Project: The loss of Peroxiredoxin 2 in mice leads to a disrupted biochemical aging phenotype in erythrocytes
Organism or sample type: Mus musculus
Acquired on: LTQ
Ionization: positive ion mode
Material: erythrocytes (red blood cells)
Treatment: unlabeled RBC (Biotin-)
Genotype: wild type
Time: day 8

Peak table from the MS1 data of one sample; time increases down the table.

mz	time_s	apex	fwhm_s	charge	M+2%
428.1	165	1.9e4	2	-	-
365.2	165	1.4e4	2	-	-
617.6	165	1.4e4	1	-	-
523.2	165	1.2e4	2	-	-
510.8	165	1.2e4	4	-	-
334.0	165	1.0e4	4	-	-
350.3	166	1.0e4	4	-	-
149.1	166	5.7e4	55	-	-
309.2	166	1.3e4	2	-	-
411.1	167	3.4e4	4	-	-
328.2	167	1.1e4	2	-	-
430.3	167	5.9e4	2	1	9
188.1	167	3.6e4	9	-	-
233.4	167	1.5e4	3	-	-
272.1	168	1.4e4	4	-	-
117.1	168	1.1e4	11	-	-
410.4	168	2.3e4	4	-	-
257.1	168	1.8e4	3	-	-
252.0	168	1.7e4	2	-	-
253.1	168	1.1e4	14	-	-
270.1	169	1.6e4	2	-	-
235.1	169	1.4e4	11	-	-
560.2	169	2.9e4	2	-	-
107.2	169	1.9e4	57	-	-
805.1	169	1.2e4	9	-	-
340.3	170	4.6e4	2	1	-
339.2	170	2.1e4	2	-	-
411.4	170	5.0e4	7	-	-
262.1	170	1.1e4	6	-	-
500.1	170	1.1e4	3	1	-
388.2	170	7.5e4	2	1	11
411.8	170	3.2e4	10	-	-
393.4	170	1.0e4	7	-	-
393.1	171	1.4e4	4	-	-
371.3	171	9.8e3	3	-	-
407.3	171	2.0e4	3	-	-
410.7	172	3.0e4	4	-	-
418.4	172	1.5e4	8	-	-
416.2	172	1.2e4	2	-	-
194.1	173	2.6e4	11	-	-
278.3	173	1.5e4	9	-	-
453.9	173	1.4e4	3	-	-
312.2	173	9.9e3	4	-	-
121.2	174	3.4e4	11	-	-
411.2	174	3.0e4	3	-	-
162.1	174	2.4e4	12	-	-
325.3	174	1.9e4	11	-	-
132.2	174	1.8e4	11	-	-
122.2	174	1.4e4	22	-	-
409.2	174	1.4e4	5	-	-
125.2	174	1.2e4	24	-	-
380.9	174	1.0e4	2	-	-
110.1	174	9.9e3	2	-	-
408.2	175	1.0e4	8	-	-
329.3	175	1.8e4	5	-	-
347.2	176	2.1e4	2	-	-
348.2	176	1.5e4	2	-	-
415.4	176	1.9e4	2	-	-
427.2	176	1.5e4	3	-	-
426.1	176	1.5e4	8	-	-
276.1	176	1.1e4	8	-	-
387.7	176	1.0e4	5	-	-
341.9	177	1.5e4	2	-	-
374.9	177	1.2e4	3	-	-
637.7	177	6.7e4	2	-	-
638.9	177	6.2e4	2	-	-
268.1	177	4.5e4	2	-	-
266.1	177	3.3e4	2	-	-
377.4	177	2.1e4	4	-	-
587.8	177	2.1e4	2	1	-
375.6	177	1.9e4	2	-	-
303.8	177	1.8e4	4	-	-
413.6	177	1.7e4	2	-	-
385.3	177	1.4e4	6	1	-
376.9	177	1.2e4	3	-	-
282.1	177	1.1e4	5	-	-
351.7	177	1.1e4	3	-	-
318.5	177	9.9e3	4	-	-
639.8	178	6.9e4	2	1	-
100.2	178	2.5e4	48	-	-
352.0	178	1.5e4	3	1	-
402.3	178	1.3e4	4	-	-
399.3	178	1.0e4	6	-	-
485.8	178	1.0e4	3	-	-
127.2	178	5.0e4	23	-	-
131.2	178	2.3e4	26	-	-
440.0	178	1.0e4	3	-	-
233.2	179	1.9e4	16	-	-
214.1	179	7.5e4	2	-	-
142.2	179	7.3e4	2	-	-
432.2	179	5.6e4	2	1	7
216.1	179	3.3e4	2	-	-
215.1	179	2.5e4	12	-	-
392.1	179	1.3e4	10	-	-
437.3	179	1.0e4	2	-	-
218.1	180	4.8e4	2	-	-
213.1	180	4.2e4	2	-	-
219.1	180	3.5e4	2	-	-
143.2	180	2.9e4	46	-	-
446.2	180	5.9e4	2	1	-
451.2	180	1.2e4	2	1	-
206.1	180	3.0e4	37	-	-
408.4	180	1.1e4	13	-	-
280.1	181	2.6e4	3	-	-
359.2	181	2.0e4	2	-	-
296.0	181	1.0e4	8	-	-
360.2	182	1.6e4	3	1	-
363.1	182	1.2e4	2	-	-
243.3	183	1.3e4	5	-	-
229.1	184	1.5e4	12	-	-
329.8	184	2.8e4	10	1	-
194.2	185	3.8e4	9	-	-
346.2	185	1.9e4	2	-	-
347.2	185	1.2e4	2	-	-
101.2	186	1.4e4	24	-	-
561.1	186	2.4e4	3	1	-
416.2	186	2.4e4	2	-	-
563.1	186	1.3e4	3	-	-
207.0	186	3.7e4	5	-	-
321.1	186	1.2e4	3	-	-
253.1	186	1.0e4	6	-	-
476.2	187	5.9e4	2	1	-
364.2	187	1.1e4	2	-	-
418.4	187	1.8e4	12	-	-
311.2	187	1.1e4	6	-	-
490.3	188	5.3e4	2	1	6
242.1	188	1.6e4	11	-	-
412.5	188	1.6e4	3	-	-
338.0	188	1.2e4	4	-	-
210.0	188	6.5e4	4	-	-
226.9	188	4.2e4	2	-	-
232.1	188	2.2e4	3	-	-
426.1	189	1.5e4	5	-	-
632.7	190	2.4e4	4	1	-
627.9	190	1.2e4	3	-	-
449.0	190	8.1e4	2	-	-
348.1	190	4.4e4	2	1	28
255.1	190	4.3e4	3	-	-
470.5	190	4.0e4	2	1	-
561.2	190	2.3e4	3	1	-
318.1	190	1.3e4	4	-	-
451.7	190	1.2e4	2	-	-
319.1	190	1.2e4	3	-	-
345.1	190	9.7e3	3	-	-
275.9	191	7.1e4	2	-	-
276.9	191	3.2e4	2	-	-
633.0	191	3.2e4	3	1	-
359.3	191	3.0e4	2	-	-
138.2	191	2.4e4	11	-	-
360.3	191	1.9e4	2	-	-
262.1	191	1.8e4	5	-	-
627.0	191	1.5e4	3	-	-
317.2	191	1.3e4	3	-	-
156.2	191	1.2e4	9	-	-
248.1	191	2.3e4	4	-	-
275.3	191	1.6e4	3	-	-
281.1	191	1.2e4	15	-	-
332.2	191	1.1e4	3	-	-
304.2	192	4.0e4	3	-	-
409.2	192	1.9e4	17	-	-
286.2	192	1.3e4	11	-	-
558.2	192	1.2e4	2	-	-
320.1	193	2.0e4	2	1	-
225.1	193	1.5e4	23	-	-
121.1	193	2.9e4	12	-	-
520.3	194	5.3e4	2	1	-
172.2	194	5.2e4	5	-	-
226.1	194	2.7e4	3	-	-
189.1	194	2.6e4	8	-	-
190.1	194	2.2e4	22	-	-
460.3	194	1.6e4	2	1	-
243.1	194	1.3e4	11	-	-
361.2	195	5.0e4	2	1	10
411.3	196	4.1e4	4	1	-
349.2	196	1.4e4	2	-	-
517.2	196	9.7e3	2	-	-
296.2	196	1.7e4	2	-	-
287.1	196	1.1e4	16	-	-
295.3	197	1.6e4	5	-	-
104.2	197	3.2e4	33	-	-
409.6	197	1.4e4	3	-	-
805.7	198	1.0e4	17	-	-
411.7	198	4.9e4	15	1	8
315.2	198	1.7e4	2	-	-
410.8	199	3.2e4	5	-	-
560.3	199	1.8e4	2	1	-
259.2	199	1.2e4	17	-	-
288.1	199	9.7e3	16	-	-
564.3	200	4.8e4	2	1	10
354.3	200	2.6e4	3	-	-
408.7	200	1.5e4	7	-	-
336.2	200	1.1e4	2	-	-
407.4	200	9.9e3	10	-	-
578.3	201	3.2e4	2	-	-
393.1	201	1.1e4	11	-	-
247.1	201	9.8e3	23	-	-
411.2	202	4.8e4	3	-	-
233.4	202	3.2e4	8	-	-
208.1	202	2.9e4	7	-	-
216.1	202	1.8e4	19	-	-
